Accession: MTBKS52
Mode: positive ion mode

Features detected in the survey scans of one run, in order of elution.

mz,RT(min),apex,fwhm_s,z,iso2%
534.512,14.45,9.1e0,3,-,-
632.640,14.46,7.1e0,5,-,-
448.265,14.47,2.5e1,7,-,-
537.179,14.47,5.1e0,5,-,-
102.131,14.48,8.3e0,3,-,-
505.259,14.49,2.7e1,10,-,-
352.349,14.49,4.4e0,4,-,-
154.987,14.50,1.1e1,5,-,-
593.585,14.50,9.1e0,2,-,-
165.999,14.51,1.6e1,4,-,-
272.892,14.51,6.7e0,3,-,-
115.973,14.52,2.2e1,9,-,-
101.077,14.53,2.6e1,13,-,-
608.632,14.53,1.3e1,8,-,-
481.475,14.53,5.0e0,5,-,-
141.002,14.54,4.2e1,12,-,-
685.123,14.54,7.1e0,4,-,-
507.277,14.54,1.6e1,4,-,-
492.470,14.54,1.2e1,6,-,-
542.200,14.54,8.1e0,6,-,-
494.473,14.55,1.4e1,9,-,-
149.033,14.55,1.0e1,5,-,-
137.971,14.55,9.1e0,6,-,-
158.971,14.55,8.1e0,4,-,-
247.885,14.55,7.1e0,5,-,-
186.986,14.56,3.5e1,7,-,-
541.207,14.56,2.2e1,9,-,-
639.130,14.56,1.1e1,5,-,-
504.469,14.56,8.1e0,3,-,-
537.548,14.56,4.1e0,5,-,-
291.918,14.57,7.1e0,6,-,-
113.969,14.58,1.4e1,4,-,-
156.996,14.58,1.3e1,3,-,-
526.442,14.58,1.2e1,5,-,-
578.582,14.58,1.1e1,4,-,-
618.601,14.58,1.0e1,4,-,-
543.222,14.58,9.7e0,4,-,-
256.270,14.59,3.1e1,6,-,-
165.992,14.59,1.6e1,8,-,-
110.024,14.60,1.7e1,7,-,-
